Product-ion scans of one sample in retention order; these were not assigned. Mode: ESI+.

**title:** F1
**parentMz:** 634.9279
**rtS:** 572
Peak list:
90.976   0.10
158.965   0.72
160.975   0.08
226.951   1.00
227.954   0.09
265.998   0.08
302.247   0.09
307.197   0.10
315.894   0.08
336.890   0.12
350.289   0.09
363.959   0.10
582.264   0.08
633.384   0.16
END

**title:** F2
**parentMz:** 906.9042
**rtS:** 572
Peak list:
158.965   0.22
226.952   1.00
265.965   0.09
294.939   0.15
362.928   0.28
365.132   0.06
430.910   0.22
431.000   0.06
498.907   0.17
869.142   0.08
872.605   0.11
873.108   0.15
873.624   0.07
903.659   0.07
END

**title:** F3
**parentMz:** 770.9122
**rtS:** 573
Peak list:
158.964   0.26
226.952   1.00
250.254   0.06
262.254   0.07
263.259   0.06
294.939   0.12
362.927   0.39
430.915   0.33
431.915   0.06
498.902   0.22
566.883   0.16
634.878   0.05
717.269   0.05
744.511   0.06
END

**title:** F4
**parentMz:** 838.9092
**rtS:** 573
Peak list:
158.966   0.08
226.952   1.00
362.929   0.64
363.931   0.08
373.193   0.07
430.914   0.64
431.927   0.07
498.900   0.27
499.910   0.07
566.888   0.20
634.872   0.11
641.162   0.08
702.863   0.10
818.894   0.06
END

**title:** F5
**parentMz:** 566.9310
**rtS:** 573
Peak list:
129.982   0.08
130.850   0.09
158.965   0.65
160.969   0.10
162.941   0.09
188.936   0.14
196.087   0.09
226.951   1.00
227.194   0.09
282.275   0.10
334.034   0.13
339.179   0.08
496.375   0.10
564.427   0.18
END

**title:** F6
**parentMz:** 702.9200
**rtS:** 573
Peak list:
116.083   0.07
158.964   0.44
191.032   0.07
226.952   1.00
227.960   0.08
294.928   0.08
353.047   0.07
362.930   0.15
389.244   0.07
430.910   0.17
509.508   0.07
677.815   0.07
699.491   0.08
700.507   0.09
END

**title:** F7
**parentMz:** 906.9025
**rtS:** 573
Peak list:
67.042   0.07
137.008   0.06
158.963   0.44
226.950   1.00
227.950   0.14
252.884   0.08
271.186   0.07
286.991   0.10
294.936   0.14
362.928   0.45
430.906   0.44
498.900   0.08
566.899   0.14
790.376   0.07
END

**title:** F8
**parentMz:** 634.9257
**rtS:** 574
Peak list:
53.039   0.09
155.077   0.08
158.965   0.47
226.953   1.00
294.940   0.11
301.231   0.08
320.872   0.07
362.924   0.15
364.976   0.07
377.292   0.07
412.311   0.07
449.123   0.08
603.890   0.07
632.945   0.07
END

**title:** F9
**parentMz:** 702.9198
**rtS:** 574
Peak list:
90.981   0.09
129.050   0.05
158.964   0.49
187.108   0.05
226.952   1.00
294.940   0.08
362.926   0.19
401.231   0.05
401.285   0.06
402.217   0.05
430.909   0.12
513.375   0.06
643.373   0.05
699.512   0.07
END

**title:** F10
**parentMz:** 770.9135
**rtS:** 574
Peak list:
158.965   0.30
226.952   1.00
262.252   0.04
362.924   0.12
430.914   0.11
431.911   0.04
485.276   0.05
END

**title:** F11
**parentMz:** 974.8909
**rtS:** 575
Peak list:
118.140   0.05
158.964   0.20
216.926   0.05
226.950   1.00
227.959   0.05
265.960   0.07
286.991   0.10
352.904   0.05
362.923   0.31
430.914   0.29
498.904   0.12
566.893   0.06
838.843   0.07
971.688   0.07
END

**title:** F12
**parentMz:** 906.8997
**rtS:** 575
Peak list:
90.977   0.08
158.963   0.30
159.968   0.07
226.950   1.00
227.950   0.05
294.935   0.07
353.166   0.06
362.207   0.05
362.927   0.31
430.914   0.18
498.900   0.09
566.890   0.08
872.593   0.05
873.124   0.08
END

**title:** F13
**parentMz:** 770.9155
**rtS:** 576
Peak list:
158.965   0.18
226.951   1.00
227.955   0.07
262.245   0.07
294.937   0.16
362.923   0.41
430.911   0.33
498.898   0.14
566.888   0.08
752.599   0.04
END

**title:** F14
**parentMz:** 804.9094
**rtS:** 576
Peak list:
158.965   0.20
226.951   1.00
227.955   0.12
265.962   0.08
283.021   0.07
362.926   0.52
401.940   0.09
430.916   0.23
469.923   0.07
498.892   0.15
566.887   0.16
634.864   0.08
702.855   0.17
771.009   0.09
END

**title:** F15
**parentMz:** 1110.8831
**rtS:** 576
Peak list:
226.950   0.87
362.926   0.54
430.914   1.00
431.914   0.22
498.897   0.52
566.889   0.31
634.881   0.53
702.858   0.61
703.878   0.19
770.850   0.38
838.834   0.37
906.833   0.33
974.807   0.42
1042.822   0.23
END

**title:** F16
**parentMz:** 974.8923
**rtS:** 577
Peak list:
122.018   0.04
158.964   0.34
226.951   1.00
227.955   0.06
228.956   0.05
294.941   0.09
362.925   0.28
430.914   0.25
498.902   0.11
566.886   0.05
634.877   0.07
END

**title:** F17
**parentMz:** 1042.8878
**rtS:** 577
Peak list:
158.964   0.17
226.950   0.98
294.943   0.14
362.926   0.52
430.913   1.00
431.916   0.13
498.902   0.45
566.887   0.64
634.871   0.39
702.858   0.33
770.849   0.41
838.837   0.17
906.820   0.26
974.816   0.18
END

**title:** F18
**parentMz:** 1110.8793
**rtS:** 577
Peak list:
226.952   1.00
294.939   0.15
362.929   0.67
430.913   0.81
498.904   0.36
566.884   0.39
634.873   0.21
702.860   0.56
770.849   0.36
838.835   0.50
906.821   0.28
940.810   0.14
974.819   0.14
1042.783   0.14
END

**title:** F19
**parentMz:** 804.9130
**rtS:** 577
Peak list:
158.964   0.39
226.951   1.00
227.954   0.08
294.942   0.06
362.926   0.42
430.914   0.51
431.918   0.05
465.221   0.06
498.899   0.21
499.909   0.06
566.884   0.17
634.872   0.19
634.946   0.05
770.851   0.10
END

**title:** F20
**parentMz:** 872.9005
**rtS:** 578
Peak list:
158.964   0.35
226.950   1.00
227.960   0.16
265.960   0.07
294.939   0.11
362.926   0.37
430.916   0.40
469.914   0.13
498.902   0.22
566.889   0.31
634.876   0.15
635.886   0.10
702.863   0.14
770.852   0.17
END

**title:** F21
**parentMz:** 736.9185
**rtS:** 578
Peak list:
158.966   0.25
226.951   1.00
227.956   0.10
265.957   0.04
294.937   0.16
362.927   0.55
363.933   0.04
430.915   0.39
431.913   0.05
498.900   0.15
566.884   0.14
634.871   0.10
634.878   0.10
702.858   0.07
END

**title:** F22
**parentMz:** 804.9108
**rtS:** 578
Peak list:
158.966   0.22
226.951   1.00
228.956   0.06
294.941   0.06
362.926   0.56
363.930   0.11
430.915   0.31
498.899   0.12
566.885   0.18
568.900   0.08
634.879   0.16
702.869   0.13
704.874   0.05
770.849   0.19
END

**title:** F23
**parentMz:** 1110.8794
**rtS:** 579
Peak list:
158.964   0.31
226.950   1.00
362.926   0.52
430.914   0.75
498.906   0.35
566.892   0.50
634.880   0.19
635.891   0.15
702.859   0.36
770.861   0.31
838.838   0.28
906.818   0.28
974.805   0.54
1042.803   0.24
END

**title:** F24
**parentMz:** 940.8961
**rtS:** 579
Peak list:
158.964   0.27
226.953   1.00
293.172   0.11
294.935   0.18
362.925   0.48
430.915   0.43
431.924   0.11
498.903   0.29
566.886   0.37
634.861   0.12
634.934   0.14
702.856   0.16
770.846   0.16
838.831   0.22
END

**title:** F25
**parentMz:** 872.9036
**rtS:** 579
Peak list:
158.964   0.25
226.952   1.00
227.955   0.09
265.966   0.11
286.986   0.10
294.962   0.11
362.926   0.40
430.912   0.43
498.904   0.22
566.886   0.20
634.870   0.28
702.860   0.16
770.854   0.10
838.839   0.11
END

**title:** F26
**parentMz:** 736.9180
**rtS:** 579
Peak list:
90.975   0.11
90.994   0.11
158.965   0.33
226.952   1.00
265.954   0.14
289.909   0.10
294.939   0.24
362.928   0.71
430.911   0.49
498.904   0.20
566.888   0.18
568.886   0.12
667.351   0.10
702.868   0.14
END

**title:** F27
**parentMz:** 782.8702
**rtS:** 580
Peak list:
58.026   0.18
125.004   0.13
158.965   0.20
210.915   0.13
226.951   1.00
238.901   0.17
238.960   0.13
306.896   0.21
308.887   0.19
357.827   0.15
362.915   0.22
454.907   0.13
661.957   0.15
682.996   0.13
END

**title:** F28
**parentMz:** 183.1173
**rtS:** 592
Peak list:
95.971   0.13
97.968   1.00
100.932   0.17
112.955   0.14
113.963   0.25
114.933   0.10
118.943   0.15
122.972   0.10
126.971   0.15
130.965   0.10
140.036   0.15
140.948   0.13
141.957   0.35
147.076   0.10
END

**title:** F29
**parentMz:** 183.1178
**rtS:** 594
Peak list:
94.951   0.13
95.089   0.12
95.975   0.29
97.969   1.00
111.959   0.13
112.958   0.20
113.962   0.29
117.032   0.14
125.970   0.14
128.948   0.12
130.958   0.15
138.951   0.14
141.959   0.15
155.973   0.14
END

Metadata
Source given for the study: LapTop
Acquired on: maXis
Study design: 47 runs from 96-well plate positions, measured on a maXis instrument.
Dataset: LapTop v2
Repository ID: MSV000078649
